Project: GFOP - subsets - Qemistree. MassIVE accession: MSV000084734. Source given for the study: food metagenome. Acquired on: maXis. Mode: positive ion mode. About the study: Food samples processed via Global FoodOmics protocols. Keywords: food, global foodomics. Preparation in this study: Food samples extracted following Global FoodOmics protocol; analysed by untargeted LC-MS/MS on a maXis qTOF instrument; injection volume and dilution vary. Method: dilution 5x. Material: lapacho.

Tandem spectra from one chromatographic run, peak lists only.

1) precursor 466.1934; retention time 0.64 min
-----
115.0389	73
133.0503	52
137.0584	999
138.0630	101
197.0442	41
317.0829	69
-----

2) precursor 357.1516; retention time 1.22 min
-----
119.0856	72
132.9924	50
137.0566	64
151.0750	80
176.9855	50
191.0674	253
196.0653	54
213.0070	161
231.0180	143
357.1524	999
-----

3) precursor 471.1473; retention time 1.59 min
-----
163.0381	119
234.2610	33
317.0852	36
469.1346	51
471.1474	999
-----

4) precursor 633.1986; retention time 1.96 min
-----
471.1403	28
633.1983	999
-----

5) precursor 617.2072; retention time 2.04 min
-----
291.9409	45
311.9444	36
331.9562	76
353.9518	43
393.9697	104
413.9801	72
415.9711	106
455.9883	124
475.9916	136
477.9889	217
539.9478	38
540.0067	702
558.0189	184
617.2031	999
-----

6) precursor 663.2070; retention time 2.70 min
-----
365.1118	35
477.9902	38
622.0281	933
623.0319	113
661.1989	100
663.2113	999
-----

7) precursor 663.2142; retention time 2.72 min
-----
337.0866	46
347.0822	52
365.1115	46
477.9905	35
540.0138	61
622.0297	993
623.0263	72
661.1966	142
663.2115	999
-----

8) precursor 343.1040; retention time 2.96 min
-----
98.9762	75
107.0506	95
135.0439	317
151.0754	999
152.0799	83
153.0566	150
154.0642	72
170.9971	98
177.0079	69
183.0656	73
185.0801	283
189.0069	127
219.0192	123
237.0241	91
-----

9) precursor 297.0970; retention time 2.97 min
-----
135.0448	999
136.0493	119
151.0747	314
152.0784	120
153.0531	109
165.0909	135
225.0996	58
238.1012	78
254.0911	53
268.1101	285
269.0794	62
-----

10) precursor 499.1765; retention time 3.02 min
-----
121.0631	50
137.0607	36
165.0890	49
317.0851	52
347.0894	30
441.1534	35
499.1775	999
-----

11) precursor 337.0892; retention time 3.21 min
-----
98.9756	40
105.0456	55
135.0446	499
136.0474	118
153.0557	39
162.9919	55
223.0257	81
241.0375	109
260.0494	68
266.0438	39
269.0304	54
283.0461	60
287.0445	54
337.0887	999
-----

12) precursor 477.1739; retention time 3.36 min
-----
97.0291	999
98.0313	105
135.0424	87
151.0396	131
165.0540	939
195.0669	334
205.0822	84
233.0813	171
237.0931	84
261.0752	428
262.0785	82
265.0869	282
279.0836	117
297.1124	274
-----

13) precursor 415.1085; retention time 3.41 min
-----
135.0438	999
136.0471	56
177.0096	59
189.0049	57
201.0082	66
219.0164	76
237.0303	62
241.0395	71
261.0312	84
265.0372	64
269.0350	77
283.0492	210
284.0525	69
311.0421	125
-----

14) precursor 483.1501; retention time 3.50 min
-----
85.0292	67
121.0285	999
122.0341	53
127.0398	73
135.0427	95
137.0597	243
139.0382	58
147.0414	69
175.0388	88
177.0529	62
211.0751	49
257.0811	209
265.0857	67
297.1113	73
-----

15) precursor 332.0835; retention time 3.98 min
-----
137.0593	999
149.0597	195
151.0751	390
161.0595	242
195.0811	254
221.0950	190
223.0736	196
227.1077	313
253.0852	300
253.1231	308
255.1006	198
269.0795	173
272.1034	172
285.1136	323
-----

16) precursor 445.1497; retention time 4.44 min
-----
121.0266	43
124.0529	38
135.0444	87
137.0590	36
139.0753	198
165.0545	999
166.0582	146
181.0833	154
183.0629	41
195.0648	143
232.0773	87
233.0406	44
248.0666	98
263.0898	71
-----

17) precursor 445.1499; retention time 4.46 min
-----
121.0292	62
135.0446	106
151.0762	157
152.0461	54
154.0619	244
165.0540	119
167.0712	99
169.0871	76
177.0903	48
195.0650	999
196.0684	173
205.0870	138
233.0793	248
234.0842	51
-----

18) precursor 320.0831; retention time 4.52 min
-----
120.0820	45
130.0625	42
131.0743	33
132.0810	999
133.0830	77
134.0948	58
135.0435	160
147.0660	30
148.0748	193
149.0781	45
151.0762	40
162.0916	63
163.0997	231
180.1006	149
-----

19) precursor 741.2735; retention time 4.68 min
-----
97.0300	14
135.0451	32
161.0594	24
165.0531	14
189.0519	15
221.0808	50
222.0828	12
325.1006	15
326.1112	11
444.1719	33
445.1823	163
446.1886	48
739.2516	22
741.2726	999
-----

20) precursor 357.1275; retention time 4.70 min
-----
137.0592	277
165.0529	106
195.0648	999
196.0695	117
219.0791	146
247.0740	193
261.0926	118
264.0761	112
274.0614	112
275.0667	118
279.1006	137
289.0863	182
307.0959	299
308.1006	106
-----

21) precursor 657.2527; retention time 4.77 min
-----
135.0437	447
136.0440	42
137.0603	83
139.0751	29
151.0775	38
153.0554	104
165.0545	999
166.0581	105
183.0656	128
279.0854	51
297.0996	118
309.0973	90
327.1093	84
331.1533	40
-----

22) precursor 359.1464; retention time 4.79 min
-----
105.0728	69
122.0379	69
135.0444	126
137.0578	153
139.0775	155
154.0627	94
167.0715	85
177.0792	68
191.0718	79
195.0654	999
196.0688	84
219.0824	76
307.0946	84
359.1430	178
-----

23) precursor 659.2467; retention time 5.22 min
-----
153.0917	26
173.0572	184
175.0724	195
176.0760	24
325.1044	31
325.1977	56
327.1203	999
328.1240	201
329.1287	25
353.2315	79
355.1153	803
356.1192	158
-----

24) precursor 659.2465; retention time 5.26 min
-----
141.0177	34
153.0911	28
173.0571	243
175.0733	190
205.1592	27
325.1056	209
327.1205	997
328.1250	175
329.1280	29
355.1154	999
356.1191	205
357.1204	39
423.3267	71
451.3223	42
-----

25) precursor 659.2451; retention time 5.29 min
-----
135.0449	311
141.0183	89
165.0528	146
173.0573	316
191.0663	81
325.1056	999
326.1067	181
327.1184	248
337.1038	110
343.1102	108
355.1147	874
356.1165	159
423.3273	107
451.3190	96
-----

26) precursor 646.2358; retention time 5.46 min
-----
151.0749	24
173.0572	124
191.0688	151
325.1048	685
326.1064	113
341.0798	30
343.1155	999
344.1196	184
345.1199	28
405.3179	23
451.3208	29
-----

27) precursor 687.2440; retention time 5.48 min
-----
135.0423	121
151.0731	106
173.0567	200
219.0981	206
253.0365	80
325.1034	464
326.1057	167
371.1435	89
382.1354	80
383.1462	999
384.1496	271
385.1232	265
509.3246	191
685.3553	276
-----

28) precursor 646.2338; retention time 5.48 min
-----
151.0735	25
173.0565	134
191.0665	113
325.1045	874
326.1081	124
327.1107	26
341.0798	27
343.1150	999
344.1176	168
345.1215	32
-----

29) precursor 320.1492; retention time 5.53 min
-----
81.0710	26
93.0696	22
95.0869	234
96.0890	27
105.0708	70
109.0649	180
123.0797	231
133.0630	120
135.0419	55
151.0755	999
152.0807	61
189.0556	36
219.0667	95
247.0631	52
-----

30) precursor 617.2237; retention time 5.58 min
-----
123.0801	48
125.0584	27
133.0646	68
135.0440	999
136.0476	91
151.0754	361
153.0546	198
169.0870	32
279.0864	155
280.0907	29
297.0968	154
298.1013	27
540.0063	60
558.0146	28
-----

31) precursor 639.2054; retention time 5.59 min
-----
123.0799	64
131.0496	38
133.0661	68
135.0444	111
151.0750	999
152.0781	87
325.1064	111
337.1057	311
337.2347	199
338.1079	70
338.2391	46
343.1136	38
487.1581	133
639.2086	278
-----

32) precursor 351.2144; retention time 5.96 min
-----
105.0704	135
351.2139	999
-----

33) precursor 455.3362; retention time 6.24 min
-----
177.1628	51
205.1589	141
453.2788	48
455.3345	999
-----

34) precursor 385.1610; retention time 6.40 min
-----
137.0228	103
163.0025	999
164.0056	104
181.0131	738
182.0153	64
193.0496	355
193.0864	165
217.0471	56
219.0652	526
220.0680	82
235.0621	49
237.0784	135
311.0548	139
323.1295	95
-----

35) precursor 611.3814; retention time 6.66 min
-----
325.1693	130
343.1795	346
344.1839	82
361.1899	999
362.1932	181
379.1998	94
611.3838	223
-----

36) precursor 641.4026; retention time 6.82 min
-----
151.0727	112
185.0348	74
341.1360	27
479.3812	34
480.3436	31
493.1827	40
641.4023	999
-----

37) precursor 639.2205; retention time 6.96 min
-----
198.0655	91
209.1326	93
237.1257	129
277.1201	361
283.1357	155
305.1151	999
306.1184	168
331.1891	96
457.1629	441
458.1637	117
459.1750	215
487.1736	777
488.1749	247
639.2214	791
-----

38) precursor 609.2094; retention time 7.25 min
-----
198.0645	86
237.1273	112
238.1290	78
265.1223	72
277.1209	338
283.1362	143
305.1151	962
306.1176	224
429.1689	215
430.1728	70
457.1616	999
458.1645	330
459.1698	79
609.2117	488
-----

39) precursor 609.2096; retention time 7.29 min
-----
277.2160	127
305.1174	51
317.2083	999
318.2137	122
457.1663	101
-----

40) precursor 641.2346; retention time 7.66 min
-----
123.0816	73
151.0756	84
173.0570	187
277.1216	90
305.1117	100
309.1476	162
325.1035	463
337.1420	215
457.1618	145
461.1896	140
489.1889	999
490.1902	282
639.4057	101
641.2348	967
-----

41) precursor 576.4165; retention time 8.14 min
-----
235.1331	108
263.1279	716
264.1331	77
317.1351	999
318.1379	110
337.2094	77
576.4166	952
-----

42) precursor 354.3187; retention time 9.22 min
-----
82.0673	57
86.0963	97
124.9982	205
184.0727	999
185.0760	46
264.2222	33
264.2676	480
265.2697	80
-----

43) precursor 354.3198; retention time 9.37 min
-----
86.0968	116
98.9827	59
117.0711	45
125.0009	251
184.0727	999
185.0766	40
264.2697	501
265.2729	95
-----

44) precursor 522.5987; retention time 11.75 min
-----
522.5997	999
-----

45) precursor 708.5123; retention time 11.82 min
-----
439.2098	107
495.2652	761
496.2731	255
551.3288	970
552.3309	451
607.3931	926
608.3896	429
609.3950	94
644.5847	96
663.4541	999
664.4593	460
665.4672	68
686.1070	69
706.1287	76
-----

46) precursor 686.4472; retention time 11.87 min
-----
452.2896	40
533.3298	52
670.7761	54
671.1075	86
683.4301	45
686.4460	999
-----

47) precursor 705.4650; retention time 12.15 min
-----
452.2890	111
539.3535	66
690.8094	77
705.4634	999
-----

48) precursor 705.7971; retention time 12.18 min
-----
551.3212	55
690.4714	81
705.7975	999
-----

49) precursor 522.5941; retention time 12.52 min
-----
381.3266	55
522.5982	999
-----
